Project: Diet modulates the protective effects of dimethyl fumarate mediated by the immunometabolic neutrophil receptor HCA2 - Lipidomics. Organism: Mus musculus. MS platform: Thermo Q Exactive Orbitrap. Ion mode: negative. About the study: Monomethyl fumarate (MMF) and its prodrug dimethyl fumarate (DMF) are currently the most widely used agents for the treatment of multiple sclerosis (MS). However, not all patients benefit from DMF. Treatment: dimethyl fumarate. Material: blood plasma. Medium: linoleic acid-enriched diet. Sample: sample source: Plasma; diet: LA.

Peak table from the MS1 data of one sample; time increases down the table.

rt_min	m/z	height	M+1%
19.03	712.645	8.7e4	50
19.03	739.664	7.7e4	47
19.08	1016.814	3.1e5	70
19.08	1040.813	1.7e5	64
19.08	1150.873	9.0e4	76
19.08	1084.802	6.4e4	76
19.08	1039.803	6.0e4	-
19.08	731.605	5.3e4	-
19.11	676.401	1.2e5	41
19.11	648.370	9.5e4	43
19.11	902.730	7.4e4	55
19.11	732.465	4.3e4	-
19.11	1136.932	4.0e4	81
19.11	1164.965	3.5e4	67
19.11	700.481	3.5e4	46
19.11	1108.901	3.4e4	81
19.15	887.707	1.2e5	57
19.15	1176.888	6.4e4	77
19.17	820.748	1.6e5	59
19.22	837.738	5.0e4	58
19.22	810.719	3.4e4	57
19.25	846.763	1.1e5	67
19.25	1043.833	5.6e4	-
19.25	918.724	5.1e4	53
19.25	896.779	4.0e4	63
19.28	1018.826	1.3e5	-
19.28	1034.782	3.8e4	71
19.31	966.797	1.8e5	65
19.31	724.689	5.7e4	63
19.33	992.813	1.0e5	74
19.33	768.716	7.6e4	49
19.33	722.709	6.3e4	44
19.37	1013.835	1.2e5	60
19.37	1064.880	1.0e5	72
19.37	822.763	9.1e4	50
19.37	872.779	3.8e4	61
19.40	1038.865	1.0e5	102
19.40	848.777	4.5e4	63
19.44	999.729	2.8e5	72
19.44	1090.895	6.7e4	76
19.48	968.807	6.4e4	54
19.52	1019.832	6.3e4	-
19.57	520.912	9.7e5	10
19.57	361.164	5.5e5	20
19.57	534.928	3.8e5	10
19.57	316.949	1.6e5	-
19.57	466.940	1.6e5	-
19.57	378.155	1.1e5	-
19.57	548.944	6.1e4	-
19.57	398.952	3.7e4	-
19.57	438.100	3.6e4	-
19.61	588.900	1.2e6	11
19.61	602.916	5.0e5	11
19.61	452.925	3.9e5	-
19.61	537.902	1.1e5	-
19.61	616.932	9.4e4	-
19.61	580.869	8.5e4	-
19.61	1202.900	7.0e4	89
19.61	671.909	5.0e4	36
19.61	694.867	4.9e4	-
19.61	604.874	3.7e4	-
19.61	1117.900	3.4e4	64
19.61	558.889	3.4e4	-
19.66	656.888	7.6e5	13
19.66	660.875	8.7e4	-
19.66	684.919	8.4e4	-
19.66	725.881	7.3e4	41
19.66	626.878	4.5e4	-
19.66	672.863	3.7e4	-
19.70	860.853	3.0e5	16
19.70	806.880	2.2e5	15
19.70	1064.817	8.0e4	-
19.70	741.868	6.6e4	-
19.70	1044.844	6.4e4	67
19.70	809.856	5.3e4	-
19.70	830.844	4.8e4	-
19.70	780.881	4.2e4	-
19.70	902.842	4.2e4	-
19.70	852.822	4.0e4	-
19.70	836.893	3.8e4	-
19.70	892.808	3.5e4	-
19.74	862.690	1.8e5	63
19.74	996.829	1.4e5	-
19.74	834.854	4.5e4	26
19.74	877.844	3.8e4	47
19.82	1178.903	6.9e4	64
19.91	874.794	1.5e5	53
19.91	533.534	1.0e5	34
19.91	950.822	4.1e4	65
19.91	865.768	4.0e4	-
19.91	864.766	3.5e4	-
19.95	1092.909	5.7e5	79
19.95	1160.897	1.5e5	79
19.95	848.777	1.3e5	64
19.95	1082.882	9.4e4	80
19.95	1109.900	8.6e4	70
19.95	994.829	7.1e4	67
19.95	1020.843	4.2e4	63
19.95	1228.884	4.1e4	88
19.95	1136.932	3.8e4	-
19.95	900.806	3.6e4	76
19.95	924.807	3.6e4	-
20.00	1118.925	1.7e5	-
20.00	976.845	4.6e4	55
20.00	1108.898	4.3e4	-
20.00	1186.911	4.3e4	-
20.04	1066.894	2.6e5	77
20.04	1135.872	6.2e4	-
20.09	932.827	5.8e4	-
20.09	796.745	5.7e4	-
20.09	1132.805	5.3e4	-
20.09	997.833	3.8e4	-
20.09	1200.792	3.7e4	-
20.09	926.822	3.5e4	-
20.09	1046.857	3.4e4	66
20.13	1119.914	1.8e5	65
20.13	1187.902	5.1e4	71
20.13	898.833	4.1e4	-
20.13	970.831	3.6e4	31
20.13	1255.885	3.6e4	66
20.18	894.813	4.4e4	55
20.18	593.589	3.7e4	-
20.18	1451.995	3.4e4	-
20.27	378.154	1.5e5	-
20.27	438.099	5.4e4	-
20.31	1080.905	1.5e5	70
20.31	512.879	6.3e4	-
20.31	1106.921	4.9e4	-
20.31	519.150	4.0e4	-
20.31	453.927	3.5e4	-
20.36	510.882	2.0e5	-
20.36	384.936	1.7e5	-
20.36	633.115	9.8e4	-
20.36	1390.055	8.4e4	84
20.36	701.103	7.5e4	-
20.36	562.900	5.5e4	-
20.36	551.917	4.1e4	-
20.36	1108.910	3.4e4	-
20.36	1412.035	3.4e4	69
20.40	978.852	5.6e5	72
20.40	1120.937	4.5e5	-
20.40	968.824	1.1e5	66
20.40	592.886	1.0e5	-
20.40	698.874	8.8e4	-
20.40	995.843	8.4e4	-
20.40	630.888	7.6e4	-
20.40	1110.909	7.6e4	98
20.40	1137.929	5.3e4	-
20.40	1054.782	5.0e4	-
20.40	568.841	4.6e4	-
20.40	619.905	4.4e4	-
20.40	646.941	4.1e4	-
20.40	772.806	4.0e4	-
20.40	658.894	3.6e4	-
20.40	594.883	3.5e4	-
20.45	928.837	4.3e5	41
20.45	792.862	4.0e5	14
20.45	670.904	3.5e5	-
20.45	738.892	2.8e5	16
20.45	646.859	2.2e5	11
20.45	714.846	1.9e5	12
20.45	874.866	1.8e5	24
20.45	782.833	1.4e5	-
20.45	1188.924	1.4e5	-
20.45	918.809	1.3e5	40
20.45	902.819	1.3e5	70
20.45	850.821	1.1e5	-
20.45	728.863	9.3e4	-
20.45	673.877	9.0e4	22
20.45	796.849	8.5e4	-
20.45	700.913	7.0e4	-
20.45	766.862	6.6e4	-
20.45	864.837	6.3e4	-
20.45	820.894	6.0e4	-
20.45	784.831	5.1e4	-
20.45	768.901	5.1e4	-
20.45	636.831	4.8e4	-
20.45	972.865	4.5e4	-
20.45	712.890	4.5e4	-
20.45	861.855	4.5e4	42
20.45	905.065	4.0e4	-
20.45	877.843	3.8e4	-
20.45	848.864	3.4e4	-
20.45	1375.966	3.4e4	88
20.50	724.874	5.5e5	-
20.50	1094.921	4.6e5	-
20.50	578.870	2.6e5	12
20.50	952.838	2.3e5	74
20.50	942.853	1.5e5	-
20.50	1162.908	1.2e5	-
20.50	632.927	8.5e4	-
20.50	1015.836	8.4e4	-
20.50	1084.891	7.1e4	67
20.50	1401.981	6.9e4	80
20.50	752.907	6.8e4	-
20.50	837.079	5.9e4	-
20.50	1107.911	5.8e4	-
20.50	944.818	5.5e4	-
20.50	888.881	5.4e4	-
20.50	782.915	4.2e4	-
20.50	730.861	3.4e4	-
20.54	954.851	2.7e5	64
20.54	876.803	1.7e5	60
20.54	704.428	1.5e5	48
20.54	714.457	1.3e5	47
20.54	605.891	1.1e5	-
20.54	564.939	8.2e4	-
20.54	742.489	7.6e4	40
20.54	732.460	7.5e4	61
20.54	945.828	7.2e4	-
20.54	1427.996	7.1e4	94
20.54	666.368	5.0e4	-
20.54	694.400	4.9e4	-
20.54	1024.858	4.7e4	-
20.54	836.889	4.5e4	-
20.54	714.929	4.5e4	-
20.54	760.493	4.3e4	-
20.54	770.520	4.1e4	-
20.54	991.857	4.1e4	75
20.54	704.818	3.8e4	-
20.54	728.474	3.5e4	-
20.59	1121.923	9.2e5	69
20.59	1189.911	2.6e5	77
20.59	1257.897	1.6e5	76
20.59	1325.884	1.2e5	72
20.59	1393.871	1.0e5	79
20.59	561.562	7.7e4	-
20.59	1461.859	7.7e4	88
20.59	1299.867	7.5e4	70
20.59	1124.932	7.4e4	34
20.59	922.847	6.9e4	60
20.59	648.857	6.9e4	-
20.59	769.090	6.7e4	-
20.59	524.898	6.6e4	-
20.59	1367.854	6.5e4	75
20.59	1529.847	6.1e4	86
20.59	496.950	5.7e4	-
20.59	442.895	5.4e4	-
20.59	1597.835	5.2e4	97
20.59	1435.843	5.0e4	85
20.59	687.892	4.2e4	-
20.59	469.914	4.1e4	-
20.59	1503.831	3.8e4	72
20.64	339.201	1.2e5	-
20.64	1231.881	1.0e5	65
20.64	948.863	9.0e4	53
20.64	998.878	5.8e4	75
20.68	1095.907	6.4e5	73
20.68	966.851	2.0e5	69
20.68	1163.896	1.6e5	75
20.68	311.169	1.2e5	-
20.68	1108.936	1.1e5	-
20.68	974.878	6.0e4	63
20.68	393.172	3.6e4	-
20.73	361.163	7.6e5	19
20.73	293.176	1.9e5	20
20.73	1069.890	9.3e4	65
20.73	916.835	7.2e4	56
20.77	1004.866	1.3e5	78
20.77	438.098	6.8e4	-
20.77	1454.009	4.6e4	77
20.77	352.853	4.6e4	-
20.77	428.069	4.1e4	-
20.77	420.841	3.8e4	-
20.81	1430.010	1.0e5	83
20.81	1456.024	7.3e4	81
20.81	1403.994	6.9e4	83
20.81	943.854	6.2e4	-
20.86	980.867	7.9e5	70
20.86	930.851	4.9e5	70
20.86	904.835	2.8e5	69
20.86	970.836	9.2e4	68
20.86	429.151	8.9e4	-
20.86	961.788	6.4e4	-
20.86	351.135	3.7e4	-
20.91	588.898	9.7e5	10
20.91	656.886	5.6e5	10
20.91	602.914	4.2e5	12
20.91	724.874	3.3e5	-
20.91	670.902	2.5e5	-
20.91	578.870	2.0e5	-
20.91	510.882	1.9e5	-
20.91	738.889	1.9e5	-
20.91	325.185	1.9e5	22
20.91	646.857	1.5e5	-
20.91	806.876	1.1e5	-
20.91	565.127	1.0e5	-
20.91	497.139	9.6e4	25
20.91	592.885	7.7e4	-
20.91	521.914	7.6e4	45
20.91	616.929	7.4e4	-
20.91	701.101	7.4e4	-
20.91	564.937	7.0e4	-
20.91	1177.910	6.0e4	66
20.91	660.873	5.9e4	-
20.91	524.898	5.9e4	-
20.91	684.917	5.8e4	-
20.91	920.822	5.7e4	-
20.91	379.157	5.4e4	-
20.91	496.949	5.4e4	-
20.91	921.826	5.3e4	-
20.91	769.089	4.8e4	-
20.91	442.894	4.6e4	-
20.91	864.836	3.8e4	-
20.95	956.866	4.9e5	65
20.95	605.889	8.3e4	-
20.95	950.877	7.8e4	66
20.95	946.837	6.6e4	88
20.95	968.864	6.4e4	50
20.95	630.886	6.4e4	-
20.95	894.801	4.2e4	61
20.95	973.857	4.2e4	-
20.95	766.861	3.6e4	-
20.95	716.842	3.4e4	-
21.00	1109.921	2.1e5	69
21.00	1006.878	6.2e4	69
21.00	1083.905	6.1e4	67
21.00	621.620	5.3e4	41
21.00	976.892	5.1e4	78
21.00	635.635	3.4e4	49
21.05	944.865	1.5e5	64
21.05	918.850	1.5e5	70
21.05	929.782	1.2e5	62
21.05	1149.951	5.6e4	69
21.05	994.880	4.8e4	61
21.05	297.153	3.4e4	21
21.09	903.766	2.7e5	-
21.09	983.883	8.7e4	54
21.09	589.593	8.5e4	-
21.09	1432.021	5.5e4	72
21.09	759.724	5.3e4	-
21.14	1123.936	7.8e5	72
21.14	1191.923	1.5e5	77
21.14	1458.036	4.4e4	80
21.18	932.866	6.5e5	65
21.18	958.881	5.9e5	67
21.18	1097.920	1.9e5	67
21.18	1418.100	1.5e5	90
21.18	1260.913	4.3e4	-
21.18	922.836	4.0e4	68
21.27	717.583	9.1e4	-
21.27	978.906	3.7e4	66
21.31	946.881	1.3e5	67
21.31	972.896	4.1e4	70
21.36	649.651	5.2e4	42
21.36	931.798	5.1e4	-
21.41	1554.151	6.1e4	97
21.41	378.153	5.3e4	-
21.41	1111.936	5.2e4	72
21.41	724.873	5.0e4	-
21.41	497.139	4.9e4	-
21.41	429.151	4.9e4	-
21.45	1486.163	3.2e5	108
21.45	960.893	1.9e5	69
21.45	617.624	4.9e4	51
21.55	366.869	3.4e4	-
21.59	1365.974	3.5e4	31
21.59	1465.968	3.4e4	-
21.69	1126.956	6.5e4	39
21.69	677.682	4.5e4	49
21.73	1554.228	2.5e5	116
21.73	429.151	5.9e4	21
21.73	1622.215	4.7e4	105
21.78	588.899	7.4e5	10
21.78	656.887	4.2e5	11
21.78	602.915	3.2e5	10
21.78	724.874	2.8e5	-
21.78	670.902	2.0e5	12
21.78	578.870	2.0e5	-
21.78	792.862	1.6e5	-
21.78	738.890	1.5e5	-
21.78	646.858	1.5e5	-
21.78	510.882	1.4e5	-
21.78	714.845	1.1e5	-
21.78	860.850	9.3e4	-
21.78	806.877	9.2e4	-
21.78	378.154	7.8e4	-
21.78	497.139	7.7e4	23
21.78	565.127	7.5e4	-
21.78	592.886	7.3e4	-
21.78	782.833	6.8e4	-
21.78	616.930	6.3e4	-
21.78	660.874	6.0e4	-
21.78	580.867	5.9e4	-
21.78	874.866	5.9e4	-
21.78	928.837	5.7e4	-
21.78	728.861	5.7e4	-
21.78	633.115	5.6e4	-
21.78	564.938	5.1e4	-
21.78	701.102	4.9e4	-
21.78	942.853	4.8e4	-
21.78	648.855	4.7e4	-
21.78	524.898	4.6e4	-
21.78	850.821	4.3e4	-
21.78	632.925	4.3e4	-
21.78	684.918	4.2e4	-
21.78	512.879	4.0e4	-
21.78	645.657	3.9e4	47
21.78	996.824	3.8e4	-
21.78	379.157	3.8e4	23
